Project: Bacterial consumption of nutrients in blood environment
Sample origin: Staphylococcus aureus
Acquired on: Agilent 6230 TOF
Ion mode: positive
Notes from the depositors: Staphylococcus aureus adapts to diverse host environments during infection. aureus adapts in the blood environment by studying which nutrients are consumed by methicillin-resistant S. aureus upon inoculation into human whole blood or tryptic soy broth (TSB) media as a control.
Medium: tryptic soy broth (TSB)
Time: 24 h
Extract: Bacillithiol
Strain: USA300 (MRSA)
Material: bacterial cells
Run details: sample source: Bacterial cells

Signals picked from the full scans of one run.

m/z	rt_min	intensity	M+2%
302.140	1.52	4.6e4	-
127.050	1.52	4.5e4	-
528.415	1.52	4.4e4	-
449.303	1.52	4.1e4	-
523.344	1.52	3.2e4	-
673.323	1.52	2.9e4	-
938.676	1.52	2.9e4	-
535.307	1.52	2.8e4	-
156.140	1.52	2.5e4	-
717.349	1.52	2.4e4	-
72.045	1.52	2.3e4	-
668.369	1.52	2.0e4	-
712.394	1.52	1.9e4	-
100.039	1.52	1.8e4	-
570.461	1.52	1.7e4	-
128.071	1.52	1.7e4	-
185.095	1.53	3.9e4	-
268.218	1.53	2.9e4	-
142.123	1.53	2.8e4	-
127.111	1.53	2.7e4	-
443.171	1.53	2.6e4	-
70.068	1.53	2.3e4	-
438.383	1.53	1.9e4	-
181.107	1.53	1.4e4	-
580.320	1.53	1.1e4	-
432.270	1.53	8.3e3	-
179.096	1.55	5.4e4	-
190.111	1.55	5.0e4	-
106.047	1.55	4.0e4	-
84.044	1.55	3.5e4	-
174.081	1.55	3.2e4	-
525.196	1.55	2.9e4	-
112.076	1.55	2.8e4	-
952.691	1.55	2.1e4	-
565.369	1.55	1.7e4	-
246.107	1.55	1.6e4	-
366.172	1.55	1.4e4	-
235.148	1.55	1.2e4	-
394.238	1.55	1.0e4	-
338.156	1.55	9.4e3	-
397.217	1.55	8.9e3	-
269.110	1.57	4.8e4	-
208.064	1.57	4.4e4	-
135.104	1.57	4.3e4	-
728.481	1.57	3.8e4	-
128.107	1.57	3.8e4	-
210.174	1.57	3.6e4	-
406.336	1.57	3.0e4	-
140.076	1.57	2.8e4	-
256.081	1.57	2.6e4	-
181.146	1.57	2.5e4	-
454.194	1.57	2.5e4	-
616.468	1.57	2.4e4	-
823.310	1.57	2.4e4	-
271.135	1.57	2.2e4	-
621.424	1.57	2.2e4	-
483.170	1.57	2.2e4	-
244.126	1.57	1.8e4	-
113.035	1.57	1.8e4	-
551.360	1.57	1.8e4	-
462.219	1.57	1.6e4	-
250.107	1.57	1.6e4	-
587.553	1.57	1.4e4	-
285.115	1.57	1.4e4	-
393.215	1.57	1.4e4	-
437.294	1.57	1.2e4	-
483.263	1.57	1.2e4	-
769.306	1.57	1.1e4	-
436.232	1.57	1.0e4	-
476.322	1.57	1.0e4	-
441.226	1.57	9.3e3	-
779.496	1.57	9.0e3	-
402.185	1.57	8.6e3	-
719.421	1.58	3.6e4	-
435.208	1.58	2.6e4	-
148.063	1.58	2.6e4	-
276.150	1.58	2.4e4	-
471.116	1.58	2.3e4	-
400.183	1.58	2.3e4	-
300.117	1.58	1.8e4	-
451.310	1.58	1.7e4	-
385.164	1.58	1.4e4	-
284.118	1.58	1.4e4	-
434.259	1.58	1.1e4	-
244.191	1.58	1.0e4	-
358.987	1.60	3.3e4	-
679.456	1.60	2.6e4	-
700.452	1.60	2.2e4	-
278.218	1.60	2.2e4	-
674.508	1.60	1.9e4	-
832.527	1.60	1.7e4	-
174.149	1.60	1.2e4	-
233.099	1.60	1.1e4	-
389.138	1.60	1.0e4	-
518.218	1.62	5.4e4	-
164.094	1.62	3.9e4	-
196.102	1.62	3.0e4	-
203.108	1.62	2.4e4	-
369.245	1.62	2.3e4	-
453.214	1.62	2.1e4	-
561.237	1.62	2.0e4	-
91.075	1.62	1.4e4	-
138.055	1.62	1.1e4	-
355.233	1.62	8.7e3	-
281.118	1.63	4.8e4	-
654.231	1.63	4.2e4	-
691.391	1.63	4.2e4	-
90.055	1.63	3.9e4	-
298.135	1.63	3.7e4	-
676.212	1.63	3.5e4	-
159.081	1.63	3.3e4	-
665.429	1.63	2.1e4	-
173.094	1.63	2.0e4	-
355.288	1.63	1.7e4	-
355.134	1.63	1.7e4	-
473.113	1.63	1.5e4	-
235.143	1.63	1.3e4	-
376.195	1.63	1.2e4	-
90.087	1.63	1.1e4	-
173.130	1.63	1.1e4	-
282.125	1.63	1.1e4	-
299.128	1.63	9.9e3	-
146.982	1.63	9.0e3	-
711.097	1.65	3.9e4	-
769.156	1.65	3.8e4	-
200.097	1.65	3.6e4	-
291.198	1.65	3.6e4	-
677.374	1.65	3.3e4	-
178.113	1.65	2.5e4	-
205.085	1.65	2.4e4	-
335.141	1.65	2.1e4	-
318.173	1.65	1.7e4	-
167.129	1.65	1.7e4	-
92.070	1.65	1.6e4	-
221.132	1.65	1.5e4	-
156.067	1.65	1.2e4	-
98.061	1.65	1.2e4	-
279.105	1.65	1.1e4	-
289.137	1.65	1.1e4	-
341.223	1.65	9.7e3	-
392.172	1.65	9.6e3	-
275.124	1.65	9.4e3	-
765.489	1.65	8.0e3	-
391.272	1.65	7.5e3	-
309.116	1.67	5.0e4	-
227.108	1.67	2.5e4	-
169.067	1.67	1.9e4	-
252.078	1.67	1.4e4	-
660.490	1.67	1.4e4	-
307.169	1.67	1.2e4	-
901.450	1.67	1.0e4	-
444.335	1.67	9.5e3	-
151.128	1.67	8.5e3	-
129.103	1.68	5.2e4	-
358.239	1.68	4.1e4	-
317.275	1.68	3.7e4	-
88.040	1.68	3.2e4	-
329.154	1.68	2.9e4	-
303.176	1.68	2.8e4	-
877.420	1.68	1.3e4	-
359.235	1.68	1.2e4	-
789.370	1.68	9.9e3	-
371.231	1.68	9.4e3	-
581.302	1.68	9.3e3	-
274.141	1.68	9.1e3	-
83.060	1.68	8.8e3	-
151.130	1.68	8.6e3	-
553.215	1.68	8.1e3	-
641.376	1.68	7.0e3	-
649.345	1.70	4.6e4	-
767.158	1.70	4.4e4	-
234.103	1.70	3.9e4	-
130.088	1.70	3.4e4	-
554.213	1.70	2.8e4	-
163.129	1.70	2.4e4	-
245.085	1.70	1.8e4	-
342.341	1.70	1.5e4	-
128.072	1.70	1.3e4	-
165.146	1.70	1.3e4	-
145.123	1.70	1.2e4	-
644.390	1.70	1.1e4	-
260.120	1.70	8.9e3	-
179.164	1.70	8.8e3	-
402.171	1.70	8.6e3	-
660.316	1.70	8.5e3	-
405.250	1.70	8.1e3	-
533.399	1.70	8.1e3	-
71.050	1.70	7.9e3	-
75.097	1.72	3.4e4	-
75.078	1.72	3.3e4	-
306.166	1.72	2.6e4	-
246.097	1.72	1.6e4	-
103.082	1.72	1.6e4	-
399.243	1.72	1.4e4	-
161.126	1.72	1.4e4	-
464.352	1.72	1.2e4	-
176.138	1.72	1.1e4	-
315.179	1.72	1.0e4	-
187.096	1.72	9.6e3	-
424.369	1.72	7.8e3	-
